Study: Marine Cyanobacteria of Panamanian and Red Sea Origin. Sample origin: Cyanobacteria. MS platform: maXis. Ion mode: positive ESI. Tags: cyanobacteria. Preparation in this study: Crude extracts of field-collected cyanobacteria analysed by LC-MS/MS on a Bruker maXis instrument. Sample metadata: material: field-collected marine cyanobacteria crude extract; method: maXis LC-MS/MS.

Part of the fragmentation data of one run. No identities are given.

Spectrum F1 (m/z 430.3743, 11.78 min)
Peak	m/z (Th)	Intensity
1	74.027	21
2	107.048	13
3	109.065	16
4	143.083	19
5	159.114	15
6	172.133	20
7	175.109	29
8	177.114	28
9	183.117	18
10	187.150	41
11	189.128	14
12	277.199	21
13	388.230	35
14	411.373	14
15	427.314	18
16	427.357	23
17	428.362	12
18	430.377	100

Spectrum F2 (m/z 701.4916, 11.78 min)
Peak	m/z (Th)	Intensity
1	147.077	4
2	180.127	5
3	225.041	8
4	264.265	4
5	275.166	8
6	285.033	6
7	297.086	8
8	299.074	4
9	320.210	5
10	352.237	7
11	353.115	5
12	353.233	7
13	354.251	4
14	355.066	5
15	359.042	5
16	361.023	3
17	386.241	5
18	548.442	4
19	563.535	4
20	573.404	4
21	698.486	5
22	699.494	6
23	699.566	6
24	701.498	100

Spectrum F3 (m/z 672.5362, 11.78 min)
Peak	m/z (Th)	Intensity
1	115.087	29
2	166.091	32
3	205.086	43
4	210.090	30
5	225.062	33
6	239.096	27
7	251.099	21
8	279.086	26
9	317.248	30
10	330.122	33
11	483.287	21
12	505.292	23
13	529.356	29
14	610.467	30
15	614.486	29
16	656.516	32
17	658.637	37
18	669.329	23
19	670.443	55
20	670.500	21
21	672.541	100

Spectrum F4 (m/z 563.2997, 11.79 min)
Peak	m/z (Th)	Intensity
1	405.208	3
2	433.198	6
3	433.238	3
4	434.198	2
5	434.248	7
6	435.254	9
7	436.255	4
8	441.318	2
9	447.217	11
10	447.260	3
11	448.223	3
12	449.228	2
13	461.233	4
14	462.238	3
15	473.240	3
16	474.240	2
17	493.255	2
18	507.269	5
19	508.274	3
20	517.261	4
21	518.261	2
22	535.279	9
23	535.293	12
24	536.272	7
25	536.313	5
26	537.296	4
27	561.399	3
28	563.301	100

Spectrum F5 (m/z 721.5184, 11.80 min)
Peak	m/z (Th)	Intensity
1	184.077	4
2	201.166	4
3	215.128	4
4	271.113	5
5	301.141	5
6	321.171	4
7	501.767	4
8	509.255	3
9	543.330	4
10	594.432	3
11	613.520	4
12	636.452	3
13	663.550	4
14	688.510	5
15	705.542	6
16	717.226	3
17	717.457	3
18	717.522	4
19	717.624	3
20	718.437	3
21	718.520	3
22	719.497	6
23	719.561	3
24	719.601	4
25	721.523	100

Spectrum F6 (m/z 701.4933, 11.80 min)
Peak	m/z (Th)	Intensity
1	163.149	3
2	177.110	3
3	184.069	2
4	223.064	6
5	225.031	2
6	253.191	4
7	287.006	4
8	297.078	2
9	297.107	4
10	299.066	2
11	320.198	3
12	341.168	3
13	355.058	4
14	359.033	2
15	371.099	3
16	374.089	2
17	429.066	2
18	431.076	5
19	445.112	4
20	446.123	5
21	463.308	4
22	483.283	3
23	563.352	3
24	645.435	4
25	699.536	4
26	701.494	100

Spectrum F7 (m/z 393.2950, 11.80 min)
Peak	m/z (Th)	Intensity
1	92.068	6
2	149.026	12
3	280.167	6
4	313.170	4
5	378.372	8
6	390.356	5
7	391.147	5
8	391.286	6
9	391.315	6
10	393.298	100

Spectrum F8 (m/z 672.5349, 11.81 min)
Peak	m/z (Th)	Intensity
1	140.089	36
2	155.104	53
3	193.120	40
4	229.080	40
5	233.120	29
6	237.077	38
7	239.095	31
8	247.222	38
9	262.258	29
10	279.089	35
11	290.185	38
12	297.103	52
13	322.273	36
14	388.235	60
15	421.239	51
16	439.340	40
17	529.377	100
18	575.495	34
19	610.470	48
20	617.413	34
21	655.516	45
22	658.646	30
23	669.553	36
24	669.635	26
25	670.331	45
26	670.479	58
27	670.555	35
28	672.539	67

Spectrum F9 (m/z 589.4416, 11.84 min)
Peak	m/z (Th)	Intensity
1	98.034	3
2	140.080	4
3	152.038	4
4	156.075	9
5	167.071	3
6	186.083	5
7	193.049	4
8	195.064	5
9	211.070	3
10	213.076	9
11	305.735	3
12	307.259	59
13	308.264	12
14	309.278	4
15	377.189	3
16	394.341	3
17	400.292	3
18	421.253	3
19	463.301	5
20	479.261	6
21	481.284	4
22	502.729	3
23	503.238	4
24	533.368	4
25	535.334	3
26	586.493	5
27	587.421	6
28	589.443	100

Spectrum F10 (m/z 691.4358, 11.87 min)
Peak	m/z (Th)	Intensity
1	93.084	6
2	109.099	9
3	205.084	12
4	206.090	9
5	223.090	5
6	233.077	9
7	251.091	39
8	252.090	11
9	269.105	5
10	279.153	6
11	307.157	5
12	313.275	7
13	318.183	6
14	325.166	14
15	368.210	7
16	390.243	7
17	463.230	6
18	513.491	6
19	517.326	6
20	519.294	14
21	550.489	5
22	579.298	7
23	631.414	18
24	632.452	9
25	688.477	9
26	689.500	9
27	689.635	5
28	691.438	100

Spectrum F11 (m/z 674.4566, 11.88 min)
Peak	m/z (Th)	Intensity
1	135.099	19
2	175.146	18
3	210.086	16
4	237.077	21
5	251.121	14
6	262.255	16
7	264.270	42
8	265.277	25
9	287.135	15
10	294.131	48
11	321.215	19
12	326.176	21
13	335.218	39
14	338.162	18
15	350.262	15
16	361.227	14
17	391.274	32
18	421.250	43
19	422.258	16
20	427.943	20
21	460.307	20
22	493.264	24
23	658.653	29
24	661.502	24
25	671.472	29
26	672.439	28
27	672.558	25
28	674.463	100

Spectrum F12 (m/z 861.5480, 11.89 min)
Peak	m/z (Th)	Intensity
1	149.056	16
2	163.111	32
3	219.175	15
4	267.121	12
5	365.206	10
6	415.174	100
7	416.180	25
8	471.236	72
9	472.239	25
10	527.300	88
11	528.304	22
12	529.310	18
13	563.225	12
14	583.354	17
15	585.359	12
16	619.291	17
17	637.301	27
18	675.360	22
19	676.352	13
20	693.363	68
21	694.365	31
22	731.416	36
23	732.417	11
24	749.424	31
25	750.430	30
26	800.523	11
27	844.539	10
28	861.547	17

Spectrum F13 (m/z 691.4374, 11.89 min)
Peak	m/z (Th)	Intensity
1	179.103	3
2	182.083	4
3	187.075	3
4	196.111	3
5	205.087	17
6	207.102	6
7	223.099	5
8	233.079	9
9	234.085	3
10	249.108	3
11	251.090	27
12	252.096	5
13	269.099	7
14	326.173	3
15	347.138	3
16	389.158	3
17	407.164	3
18	460.277	4
19	516.332	3
20	563.513	3
21	576.349	3
22	579.312	8
23	631.423	7
24	632.432	5
25	687.467	3
26	688.476	11
27	689.499	7
28	691.438	100

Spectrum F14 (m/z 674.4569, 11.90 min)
Peak	m/z (Th)	Intensity
1	149.104	20
2	193.061	14
3	261.073	21
4	264.272	20
5	277.169	21
6	279.162	14
7	294.181	13
8	322.188	14
9	335.219	40
10	391.289	28
11	392.277	13
12	397.135	19
13	421.257	28
14	477.323	13
15	656.631	13
16	671.443	29
17	671.492	19
18	672.488	28
19	672.534	56
20	674.454	100

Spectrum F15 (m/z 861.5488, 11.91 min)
Peak	m/z (Th)	Intensity
1	149.058	10
2	163.112	18
3	219.176	10
4	415.177	79
5	416.179	30
6	471.240	84
7	472.243	26
8	473.244	9
9	527.301	100
10	528.304	32
11	563.226	19
12	581.243	8
13	583.357	8
14	619.290	13
15	620.290	12
16	637.301	23
17	638.300	9
18	675.358	16
19	676.364	8
20	693.363	37
21	694.364	29
22	731.418	22
23	732.412	9
24	749.424	54
25	750.430	19
26	751.434	11
27	800.540	8
28	861.551	10

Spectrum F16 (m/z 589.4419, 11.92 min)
Peak	m/z (Th)	Intensity
1	97.102	3
2	111.040	2
3	127.034	2
4	127.114	3
5	167.083	2
6	183.063	2
7	186.088	6
8	199.093	3
9	211.060	2
10	214.088	3
11	215.095	3
12	307.262	7
13	308.271	3
14	335.224	2
15	391.292	2
16	405.238	2
17	419.238	2
18	421.257	3
19	463.302	5
20	479.256	5
21	517.351	2
22	587.423	6
23	587.493	2
24	587.571	2
25	589.445	100

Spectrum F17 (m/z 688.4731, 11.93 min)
Peak	m/z (Th)	Intensity
1	159.083	8
2	161.096	9
3	187.075	8
4	189.092	14
5	205.086	37
6	206.090	8
7	215.069	7
8	223.095	19
9	233.084	18
10	251.091	100
11	252.094	13
12	269.102	19
13	291.079	9
14	322.202	9
15	325.170	10
16	390.241	8
17	391.213	8
18	459.265	8
19	464.224	8
20	497.305	7
21	515.336	9
22	517.318	7
23	519.294	26
24	571.397	12
25	579.312	16
26	631.422	28
27	686.469	13
28	688.474	60

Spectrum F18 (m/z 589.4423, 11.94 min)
Peak	m/z (Th)	Intensity
1	137.068	2
2	147.047	3
3	156.072	2
4	165.051	3
5	186.082	4
6	193.045	2
7	199.090	2
8	211.060	2
9	212.058	2
10	215.093	3
11	267.123	2
12	294.130	4
13	307.261	3
14	361.226	2
15	391.338	3
16	420.241	3
17	463.304	4
18	464.316	5
19	479.258	2
20	587.419	5
21	587.502	2
22	589.442	100

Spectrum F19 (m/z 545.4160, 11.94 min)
Peak	m/z (Th)	Intensity
1	155.069	3
2	161.062	4
3	167.046	4
4	171.064	2
5	173.010	3
6	199.124	3
7	210.181	5
8	210.209	4
9	227.213	5
10	293.133	3
11	319.223	2
12	348.188	4
13	402.284	4
14	419.277	3
15	420.305	4
16	487.784	4
17	543.393	9
18	545.416	100

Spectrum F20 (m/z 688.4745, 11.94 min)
Peak	m/z (Th)	Intensity
1	159.079	10
2	187.074	10
3	205.084	47
4	215.064	12
5	223.096	28
6	233.080	62
7	234.081	19
8	251.093	100
9	252.097	17
10	269.101	59
11	280.153	11
12	308.156	12
13	325.167	23
14	403.218	10
15	404.206	11
16	459.269	13
17	460.272	10
18	497.307	10
19	519.291	25
20	571.396	11
21	575.355	11
22	576.348	17
23	631.412	29
24	633.423	11
25	685.355	12
26	686.454	28
27	686.565	17
28	688.473	54

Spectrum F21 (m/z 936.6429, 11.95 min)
Peak	m/z (Th)	Intensity
1	219.170	24
2	415.178	88
3	416.178	20
4	471.237	89
5	472.238	41
6	522.256	45
7	527.297	67
8	528.303	25
9	563.226	31
10	565.247	22
11	566.244	30
12	581.240	22
13	583.363	26
14	594.285	37
15	608.250	22
16	639.420	23
17	654.288	29
18	661.388	19
19	675.359	25
20	693.362	30
21	731.413	20
22	749.430	42
23	806.486	19
24	844.566	19
25	887.548	19
26	932.597	88
27	933.601	55
28	934.635	100

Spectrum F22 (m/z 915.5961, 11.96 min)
Peak	m/z (Th)	Intensity
1	219.177	16
2	415.173	100
3	416.184	34
4	471.237	90
5	472.244	23
6	527.299	96
7	528.304	29
8	531.241	19
9	559.238	17
10	564.223	19
11	577.279	51
12	578.283	26
13	583.374	21
14	591.259	77
15	592.264	51
16	619.286	21
17	636.296	17
18	637.300	93
19	638.306	51
20	639.302	16
21	675.353	33
22	693.357	28
23	731.415	29
24	749.428	54
25	750.423	30
26	751.431	16
27	805.493	30
28	915.599	93

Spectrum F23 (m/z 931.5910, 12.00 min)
Peak	m/z (Th)	Intensity
1	477.263	7
2	479.240	7
3	503.246	19
4	504.248	12
5	521.254	25
6	547.234	7
7	548.233	13
8	564.238	9
9	565.244	53
10	566.245	19
11	566.286	25
12	567.294	8
13	593.277	51
14	594.280	33
15	606.248	20
16	607.258	25
17	608.252	14
18	609.263	8
19	653.292	35
20	654.299	21
21	655.295	9
22	799.551	14
23	800.565	8
24	843.535	6
25	844.539	9
26	885.551	21
27	886.552	9
28	931.592	100

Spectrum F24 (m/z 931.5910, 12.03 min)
Peak	m/z (Th)	Intensity
1	502.226	5
2	503.242	18
3	504.252	9
4	521.253	6
5	522.267	10
6	547.234	5
7	563.256	5
8	565.243	47
9	566.256	25
10	567.300	6
11	575.236	5
12	593.277	47
13	594.278	20
14	605.400	5
15	606.247	13
16	607.255	23
17	608.258	9
18	609.255	5
19	653.297	35
20	654.300	12
21	655.307	6
22	799.562	7
23	800.546	7
24	843.515	5
25	857.565	5
26	885.550	8
27	886.560	10
28	931.594	100

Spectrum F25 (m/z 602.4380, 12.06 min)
Peak	m/z (Th)	Intensity
1	105.069	10
2	133.064	23
3	161.059	36
4	163.073	8
5	179.070	47
6	189.054	43
7	197.081	11
8	207.065	48
9	225.077	100
10	226.078	29
11	281.138	8
12	299.149	15
13	321.131	23
14	377.196	5
15	378.193	6
16	382.160	6
17	411.275	13
18	412.279	6
19	433.255	43
20	434.258	8
21	489.319	9
22	493.273	22
23	494.281	7
24	523.397	8
25	545.383	60
26	546.383	12
27	600.424	20
28	602.436	37

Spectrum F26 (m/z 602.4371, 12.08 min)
Peak	m/z (Th)	Intensity
1	133.064	6
2	151.075	7
3	161.060	26
4	179.071	23
5	189.055	11
6	197.081	8
7	207.066	32
8	208.066	4
9	225.076	100
10	226.077	9
11	281.139	4
12	321.132	9
13	377.194	4
14	381.152	6
15	411.276	6
16	432.250	3
17	433.255	37
18	434.258	10
19	489.317	5
20	490.312	8
21	493.275	13
22	494.285	3
23	523.393	5
24	524.404	4
25	545.380	28
26	546.383	6
27	600.422	10
28	602.442	26

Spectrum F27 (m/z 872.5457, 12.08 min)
Peak	m/z (Th)	Intensity
1	118.126	8
2	270.266	8
3	280.167	8
4	281.168	9
5	328.183	7
6	344.178	12
7	354.168	11
8	355.190	10
9	372.180	11
10	390.189	26
11	391.189	8
12	400.237	8
13	408.199	7
14	446.246	13
15	461.413	8
16	507.329	11
17	518.318	8
18	534.866	8
19	566.288	8
20	605.410	8
21	617.329	10
22	700.402	10
23	812.529	18
24	813.538	10
25	814.538	9
26	815.569	8
27	869.517	7
28	872.554	100

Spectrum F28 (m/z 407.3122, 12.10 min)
Peak	m/z (Th)	Intensity
1	140.054	5
2	405.182	4
3	407.314	100

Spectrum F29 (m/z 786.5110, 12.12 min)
Peak	m/z (Th)	Intensity
1	173.099	5
2	184.072	6
3	254.158	7
4	282.150	4
5	300.160	10
6	301.164	3
7	310.136	4
8	318.170	4
9	319.174	5
10	328.151	6
11	329.158	4
12	346.166	22
13	347.172	4
14	364.177	7
15	402.226	3
16	442.220	3
17	502.246	4
18	614.375	7
19	619.485	3
20	666.468	4
21	668.477	3
22	674.376	6
23	705.545	6
24	726.493	16
25	727.491	6
26	728.497	4
27	783.649	4
28	786.512	100

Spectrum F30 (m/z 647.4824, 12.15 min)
Peak	m/z (Th)	Intensity
1	107.050	7
2	138.040	7
3	146.118	7
4	159.126	9
5	171.063	6
6	311.227	9
7	328.252	5
8	358.223	5
9	372.252	5
10	390.245	49
11	391.251	5
12	392.251	9
13	504.145	7
14	628.544	5
15	644.485	5
16	644.520	6
17	645.466	7
18	647.487	100

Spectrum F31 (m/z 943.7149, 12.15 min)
Peak	m/z (Th)	Intensity
1	299.202	10
2	367.171	6
3	831.609	10
4	832.583	6
5	833.592	6
6	939.773	7
7	941.638	8
8	941.695	9
9	943.718	100

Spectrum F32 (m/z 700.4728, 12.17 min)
Peak	m/z (Th)	Intensity
1	122.096	4
2	150.085	4
3	164.105	3
4	165.056	3
5	183.067	4
6	228.143	7
7	229.123	4
8	246.151	8
9	256.132	7
10	261.106	4
11	274.143	11
12	292.155	9
13	302.137	10
14	320.150	33
15	321.151	11
16	322.159	4
17	352.229	6
18	371.161	3
19	416.202	7
20	528.325	17
21	529.335	6
22	530.340	3
23	588.343	13
24	589.360	4
25	640.456	20
26	641.457	8
27	697.505	4
28	700.473	100

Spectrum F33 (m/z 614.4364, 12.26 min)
Peak	m/z (Th)	Intensity
1	98.107	6
2	122.099	9
3	135.111	4
4	187.147	9
5	219.096	9
6	279.159	7
7	288.189	4
8	290.202	6
9	316.108	4
10	321.241	5
11	334.116	4
12	352.207	7
13	357.212	4
14	359.159	4
15	361.246	10
16	372.176	7
17	390.193	12
18	444.169	9
19	446.271	7
20	502.313	41
21	503.318	9
22	504.322	4
23	558.381	9
24	560.374	6
25	611.301	4
26	611.424	7
27	611.533	6
28	614.439	100

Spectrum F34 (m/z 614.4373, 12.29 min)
Peak	m/z (Th)	Intensity
1	94.044	2
2	118.124	3
3	122.101	2
4	203.174	2
5	291.199	2
6	357.210	2
7	361.245	2
8	372.180	4
9	373.184	2
10	390.189	9
11	391.191	5
12	428.241	2
13	446.244	4
14	447.249	2
15	502.313	28
16	503.319	14
17	504.315	2
18	558.362	4
19	559.379	1
20	570.423	2
21	576.545	2
22	598.495	2
23	611.280	2
24	612.401	2
25	612.522	2
26	612.592	3
27	614.439	100

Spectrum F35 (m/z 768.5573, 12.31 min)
Peak	m/z (Th)	Intensity
1	146.108	10
2	163.106	12
3	184.066	6
4	198.969	6
5	236.150	6
6	273.151	9
7	293.253	9
8	325.193	8
9	332.183	13
10	335.263	5
11	345.215	13
12	352.232	6
13	354.253	7
14	369.265	6
15	384.963	8
16	388.248	15
17	495.333	8
18	501.381	11
19	501.412	9
20	592.528	74
21	593.531	36
22	594.540	11
23	764.581	5
24	764.637	10
25	765.500	19
26	765.629	11
27	766.492	7
28	768.558	100

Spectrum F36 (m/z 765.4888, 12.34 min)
Peak	m/z (Th)	Intensity
1	179.047	19
2	236.158	15
3	280.146	13
4	305.157	11
5	465.236	12
6	492.336	22
7	495.335	18
8	500.390	33
9	501.404	14
10	504.401	14
11	526.256	11
12	592.526	100
13	592.715	16
14	593.524	49
15	706.549	20
16	761.533	14
17	761.577	21
18	761.620	15
19	762.588	12
20	763.442	11
21	763.509	18
22	765.493	57

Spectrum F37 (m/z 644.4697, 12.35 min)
Peak	m/z (Th)	Intensity
1	137.040	11
2	181.046	19
3	271.079	20
4	293.072	12
5	324.325	22
6	372.234	47
7	390.245	83
8	391.251	50
9	391.291	18
10	414.313	12
11	423.194	45
12	424.213	16
13	495.322	16
14	512.480	19
15	517.312	11
16	535.325	100
17	536.320	23
18	537.329	23
19	641.331	24
20	641.435	17
21	642.342	14
22	642.597	20
23	644.478	30

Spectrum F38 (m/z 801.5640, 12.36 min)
Peak	m/z (Th)	Intensity
1	134.095	7
2	351.107	9
3	354.235	7
4	366.239	10
5	368.259	37
6	369.287	5
7	370.263	11
8	612.542	8
9	693.523	6
10	798.672	6
11	799.567	14
12	799.904	6
13	801.567	100

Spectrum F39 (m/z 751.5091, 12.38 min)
Peak	m/z (Th)	Intensity
1	97.101	10
2	111.119	7
3	181.049	9
4	219.206	6
5	241.254	7
6	253.199	15
7	254.196	6
8	352.228	19
9	354.246	11
10	355.243	8
11	383.207	6
12	438.214	5
13	451.246	9
14	511.266	18
15	512.273	6
16	645.446	11
17	645.536	5
18	646.446	10
19	705.470	41
20	706.471	28
21	707.472	14
22	711.382	7
23	712.392	6
24	747.495	10
25	747.586	6
26	748.517	6
27	749.518	9
28	751.511	100

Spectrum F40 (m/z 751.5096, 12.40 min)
Peak	m/z (Th)	Intensity
1	97.100	8
2	111.116	7
3	125.131	6
4	207.063	5
5	227.199	7
6	241.248	10
7	253.199	7
8	320.205	5
9	352.232	14
10	354.245	13
11	355.250	5
12	410.220	5
13	495.326	5
14	511.267	13
15	513.256	6
16	645.443	8
17	646.449	5
18	647.434	5
19	705.467	41
20	705.572	6
21	706.473	18
22	707.475	15
23	708.467	5
24	709.384	5
25	711.388	4
26	748.519	4
27	749.487	9
28	751.509	100

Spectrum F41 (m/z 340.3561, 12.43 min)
Peak	m/z (Th)	Intensity
1	95.083	6
2	112.027	7
3	116.107	5
4	135.118	6
5	199.206	6
6	299.296	4
7	338.163	6
8	338.309	6
9	338.343	17
10	340.359	100

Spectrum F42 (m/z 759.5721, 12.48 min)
Peak	m/z (Th)	Intensity
1	164.079	5
2	210.087	5
3	283.258	6
4	355.240	3
5	356.233	4
6	362.205	9
7	364.199	5
8	423.198	5
9	424.268	4
10	494.354	3
11	535.322	8
12	536.331	9
13	589.480	4
14	591.378	6
15	602.442	5
16	606.473	6
17	647.447	22
18	648.448	6
19	651.482	4
20	677.470	6
21	755.535	5
22	755.625	6
23	756.521	4
24	757.538	16
25	759.570	100

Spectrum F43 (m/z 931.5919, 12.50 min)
Peak	m/z (Th)	Intensity
1	503.244	17
2	504.245	7
3	520.246	3
4	521.254	13
5	522.259	5
6	547.229	4
7	564.234	4
8	565.245	57
9	566.251	18
10	567.289	4
11	579.256	4
12	593.277	56
13	594.280	22
14	595.284	5
15	606.245	12
16	607.254	31
17	608.259	12
18	609.261	5
19	653.296	42
20	654.301	20
21	655.299	5
22	799.547	13
23	800.555	7
24	843.546	7
25	885.549	18
26	886.552	11
27	887.558	4
28	931.593	100

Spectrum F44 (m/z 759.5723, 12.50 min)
Peak	m/z (Th)	Intensity
1	189.092	6
2	244.142	7
3	311.258	6
4	355.239	9
5	405.190	5
6	494.330	4
7	500.404	10
8	530.120	6
9	535.316	15
10	536.331	6
11	566.532	4
12	591.491	6
13	592.498	6
14	617.511	6
15	647.445	24
16	648.449	9
17	650.449	5
18	710.462	5
19	724.626	5
20	755.526	5
21	755.602	6
22	756.414	5
23	757.383	6
24	757.527	9
25	757.562	21
26	759.575	100

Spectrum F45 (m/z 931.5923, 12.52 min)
Peak	m/z (Th)	Intensity
1	503.244	17
2	504.249	8
3	521.255	14
4	522.254	5
5	547.236	5
6	565.245	56
7	566.250	26
8	566.283	17
9	567.252	3
10	567.289	7
11	579.257	4
12	593.276	47
13	594.280	26
14	595.285	5
15	606.247	12
16	607.256	33
17	608.256	10
18	609.258	8
19	653.298	40
20	654.301	20
21	655.304	4
22	799.548	10
23	800.552	7
24	843.536	8
25	885.550	14
26	886.556	9
27	887.563	4
28	931.596	100

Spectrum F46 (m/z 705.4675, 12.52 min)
Peak	m/z (Th)	Intensity
1	141.884	3
2	184.012	3
3	219.210	3
4	227.199	3
5	250.121	3
6	253.198	23
7	254.203	5
8	320.203	16
9	321.204	4
10	352.230	16
11	353.224	5
12	354.244	35
13	355.249	3
14	356.235	5
15	404.227	4
16	438.213	6
17	613.418	3
18	614.422	4
19	627.456	4
20	628.450	3
21	645.453	13
22	646.452	9
23	647.456	3
24	689.461	3
25	701.505	4
26	702.515	3
27	703.500	4
28	705.467	100

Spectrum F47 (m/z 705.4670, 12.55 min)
Peak	m/z (Th)	Intensity
1	121.102	4
2	131.084	4
3	135.117	4
4	146.115	3
5	227.203	4
6	253.197	27
7	254.199	7
8	320.202	19
9	352.230	25
10	353.231	6
11	354.246	45
12	355.247	10
13	356.247	3
14	406.239	3
15	410.222	3
16	436.264	3
17	438.215	8
18	488.431	4
19	613.424	3
20	614.425	4
21	627.452	5
22	645.448	21
23	646.450	7
24	647.461	4
25	702.516	3
26	703.497	4
27	703.610	3
28	705.468	100

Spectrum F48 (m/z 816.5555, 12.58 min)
Peak	m/z (Th)	Intensity
1	233.119	11
2	241.086	11
3	259.097	24
4	277.108	16
5	283.122	11
6	305.098	28
7	323.110	65
8	324.117	17
9	362.155	11
10	366.260	11
11	379.166	16
12	531.284	11
13	532.284	11
14	548.399	15
15	644.400	12
16	647.379	16
17	699.482	11
18	704.439	16
19	707.499	11
20	708.391	13
21	708.467	11
22	753.550	15
23	756.545	21
24	757.529	12
25	759.500	19
26	813.556	33
27	814.552	19
28	816.560	100

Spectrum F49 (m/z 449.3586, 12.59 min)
Peak	m/z (Th)	Intensity
1	149.022	9
2	211.115	5
3	306.205	7
4	447.382	5
5	449.363	100

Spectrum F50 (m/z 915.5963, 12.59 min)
Peak	m/z (Th)	Intensity
1	305.105	9
2	322.132	7
3	333.091	7
4	351.106	14
5	391.291	7
6	407.178	8
7	521.501	6
8	531.236	13
9	549.242	7
10	559.236	12
11	566.292	6
12	576.275	6
13	576.948	7
14	577.283	33
15	578.283	19
16	591.260	61
17	592.264	19
18	593.273	11
19	607.267	11
20	636.296	15
21	637.297	38
22	638.307	16
23	639.304	7
24	857.602	15
25	911.578	10
26	912.660	8
27	913.597	6
28	915.602	100

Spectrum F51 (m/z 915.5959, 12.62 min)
Peak	m/z (Th)	Intensity
1	311.113	5
2	333.097	8
3	351.101	23
4	480.256	5
5	503.241	8
6	531.241	13
7	532.243	15
8	550.238	5
9	559.228	17
10	560.235	5
11	577.281	40
12	578.280	41
13	579.258	5
14	579.275	6
15	591.257	100
16	591.339	9
17	592.261	29
18	593.260	12
19	607.257	5
20	636.291	12
21	637.300	61
22	638.299	24
23	639.295	7
24	643.235	9
25	858.610	7
26	913.563	6
27	913.642	5
28	915.602	61
